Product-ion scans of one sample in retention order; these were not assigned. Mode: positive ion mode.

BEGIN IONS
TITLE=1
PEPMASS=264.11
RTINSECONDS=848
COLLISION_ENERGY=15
240.1320 646
228.0886 660
210.0853 999
208.0889 719
167.0905 484
163.0710 484
139.1328 601
136.0894 909
132.0890 572
129.0857 646
128.9674 851
90.0690 763
84.0695 484
60.0564 572
END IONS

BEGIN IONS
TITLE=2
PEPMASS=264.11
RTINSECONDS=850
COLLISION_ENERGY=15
228.0923 478
226.9007 301
205.1553 478
192.1349 281
186.0865 291
180.1590 697
179.1396 333
175.0168 353
168.0732 322
139.0963 312
108.0572 406
92.0728 301
91.0702 999
90.9886 416
END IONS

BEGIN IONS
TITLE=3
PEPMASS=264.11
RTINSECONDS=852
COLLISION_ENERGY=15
228.0952 578
192.1197 647
167.0288 537
152.0823 537
136.0979 647
132.0779 999
129.0858 564
128.9652 489
126.1156 523
92.0625 619
91.0718 647
83.0732 509
72.0572 757
71.9975 495
END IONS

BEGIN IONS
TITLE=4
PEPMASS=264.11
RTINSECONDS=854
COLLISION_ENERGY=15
246.1049 688
213.0970 430
181.1550 392
174.0646 405
155.0913 405
144.0758 581
138.0917 582
132.0784 999
132.0584 417
129.0840 430
122.0849 531
109.0598 582
84.0554 392
73.0598 393
END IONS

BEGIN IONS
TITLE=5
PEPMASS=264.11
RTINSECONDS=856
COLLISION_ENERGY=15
253.1861 593
228.0979 609
209.1115 780
208.1173 609
182.1626 578
166.1178 609
138.0885 546
137.1050 609
129.9988 812
124.0989 999
122.0713 687
104.0619 578
94.0769 562
84.0573 593
END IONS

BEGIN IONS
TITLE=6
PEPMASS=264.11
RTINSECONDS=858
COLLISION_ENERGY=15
246.1024 458
222.1896 396
190.0752 384
167.0939 553
163.0982 408
159.0737 581
156.0764 459
129.0832 421
125.0838 396
115.0680 371
100.0888 557
91.0716 999
85.0422 458
68.0591 460
END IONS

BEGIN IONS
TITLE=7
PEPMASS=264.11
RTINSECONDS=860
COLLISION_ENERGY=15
211.0848 999
177.1013 574
173.0012 575
165.1230 534
152.0842 602
132.0901 657
129.0859 547
128.9634 794
125.1207 616
109.0858 534
107.0733 561
91.0705 642
81.0511 506
73.0597 630
END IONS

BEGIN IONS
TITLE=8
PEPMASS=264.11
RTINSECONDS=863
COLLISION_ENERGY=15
264.1107 999
210.0860 340
186.1076 374
174.0851 400
164.1326 500
137.0856 340
132.0886 641
132.0772 539
129.0852 410
128.9642 329
120.0577 370
86.0732 380
84.0696 389
82.0793 320
END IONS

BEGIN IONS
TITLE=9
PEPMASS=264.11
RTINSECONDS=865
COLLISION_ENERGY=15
246.1394 523
246.0998 957
228.0987 491
227.1149 491
210.0860 872
209.1726 491
188.1273 650
181.1545 602
139.1119 523
129.0858 999
111.1296 936
109.0955 507
109.0673 571
97.0604 491
END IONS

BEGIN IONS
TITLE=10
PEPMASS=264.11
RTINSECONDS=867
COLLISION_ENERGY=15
249.0887 456
246.1075 421
228.0964 604
224.1306 432
224.1014 506
186.0869 999
149.0943 592
130.0007 432
124.0983 481
124.0894 579
109.0887 493
91.0688 702
90.9907 518
72.0557 604
END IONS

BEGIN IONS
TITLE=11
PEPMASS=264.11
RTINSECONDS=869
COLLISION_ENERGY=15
218.9922 347
210.0843 460
200.9829 406
191.0011 527
184.0716 260
183.9744 394
182.9745 874
180.1621 260
174.0908 248
153.0232 280
144.9958 247
135.0108 999
91.0705 293
72.0560 253
END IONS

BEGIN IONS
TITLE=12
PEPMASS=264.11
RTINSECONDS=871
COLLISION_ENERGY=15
220.9909 398
218.9923 930
202.9789 292
200.9823 754
191.0010 609
184.9712 335
182.9733 999
163.0083 381
154.0248 339
153.0208 362
138.9848 689
135.0109 328
117.0015 302
84.9727 389
END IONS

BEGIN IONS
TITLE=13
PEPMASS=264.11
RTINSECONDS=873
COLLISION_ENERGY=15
228.0949 291
220.9907 543
218.9917 936
200.9845 424
192.9233 291
191.0001 500
182.9733 999
154.9805 353
153.0231 500
135.0107 619
129.0866 329
99.9899 290
98.9890 623
84.9725 815
END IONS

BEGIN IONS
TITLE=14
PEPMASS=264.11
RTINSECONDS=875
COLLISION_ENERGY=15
229.1052 271
222.9829 403
219.9919 271
218.9914 457
184.8971 999
183.9688 263
182.9704 441
180.0775 527
156.9011 558
152.0745 302
110.9890 390
98.9866 612
95.0612 364
91.0704 465
END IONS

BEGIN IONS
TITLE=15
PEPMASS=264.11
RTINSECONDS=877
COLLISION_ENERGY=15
241.1267 813
240.9916 859
235.1069 953
218.9011 906
204.0415 953
199.1075 999
186.8825 952
184.8958 965
177.1233 883
176.1253 804
156.9011 999
148.1021 906
137.1188 837
110.0833 859
END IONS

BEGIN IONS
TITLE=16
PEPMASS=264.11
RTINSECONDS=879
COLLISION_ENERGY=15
210.0854 599
203.8902 545
202.9030 527
191.0009 545
184.8951 545
183.1046 472
174.9136 690
152.8965 454
132.0913 545
132.0767 999
110.0724 490
102.9819 563
83.0987 596
67.9467 745
END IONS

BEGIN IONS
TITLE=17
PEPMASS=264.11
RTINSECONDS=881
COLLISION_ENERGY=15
247.1266 480
246.1038 621
231.0273 550
196.9448 466
192.9181 421
183.9251 437
182.9756 663
160.9536 367
149.8137 409
133.0641 381
119.0979 635
110.0745 353
87.0450 579
84.9736 999
END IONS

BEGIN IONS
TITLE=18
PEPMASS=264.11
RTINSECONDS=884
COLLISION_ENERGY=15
237.9646 766
225.0364 866
221.0769 799
184.9338 866
184.8714 799
178.1207 799
163.1347 899
156.9494 999
144.0786 766
139.0496 799
126.0667 766
103.9687 766
101.9642 833
96.0567 733
END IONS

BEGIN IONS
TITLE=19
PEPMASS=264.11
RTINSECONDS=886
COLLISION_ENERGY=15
244.9624 589
238.8826 571
228.8514 460
224.9333 497
207.0238 939
190.9163 460
189.0193 999
177.8419 644
158.9383 589
158.0347 755
135.0692 460
114.0783 700
101.9642 479
90.9856 792
END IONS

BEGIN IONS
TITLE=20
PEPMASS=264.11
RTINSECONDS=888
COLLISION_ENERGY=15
264.1120 338
238.8793 602
207.0258 485
205.8796 441
189.0200 749
180.9199 470
168.9466 353
166.8827 720
162.8498 955
135.0562 338
102.9841 529
95.1012 397
84.9728 999
68.0626 437
END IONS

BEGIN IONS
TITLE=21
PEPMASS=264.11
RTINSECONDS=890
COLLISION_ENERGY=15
221.9152 333
203.9058 317
191.0129 539
184.9577 888
177.9364 380
167.0930 507
162.9179 761
132.9572 301
132.0889 380
98.9895 333
88.9639 619
87.0776 507
84.9736 999
69.0468 365
END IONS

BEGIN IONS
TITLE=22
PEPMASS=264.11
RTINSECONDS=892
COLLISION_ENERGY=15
224.9349 491
221.9210 423
210.0179 999
206.9064 390
201.8744 677
188.9083 372
186.9210 660
184.8417 440
172.8755 423
161.9199 440
121.9797 404
83.0250 728
56.9770 880
55.9458 406
END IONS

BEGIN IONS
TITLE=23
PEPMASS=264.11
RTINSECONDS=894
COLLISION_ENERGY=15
244.9316 543
236.8123 521
215.9128 586
214.9549 890
185.8960 543
185.1014 999
184.8952 565
157.9787 673
146.9388 739
133.9244 608
96.0932 717
95.0992 760
84.9722 652
73.1025 521
END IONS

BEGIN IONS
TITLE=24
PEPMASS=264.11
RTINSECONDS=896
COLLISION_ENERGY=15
230.8639 352
229.2376 390
220.8710 365
205.1084 540
192.9226 452
186.9153 402
184.9433 352
183.8980 365
177.8875 415
166.9350 365
147.9711 390
137.1217 377
135.0692 464
84.9721 999
END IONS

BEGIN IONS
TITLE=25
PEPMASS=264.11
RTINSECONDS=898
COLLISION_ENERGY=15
232.8687 619
224.9170 519
221.9147 659
212.9770 999
198.9412 679
196.9413 699
183.9212 899
182.9381 559
180.9343 719
175.8753 639
157.0189 579
149.1049 599
144.0794 879
97.0207 559
END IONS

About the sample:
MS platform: Waters SYNAPT G2-S
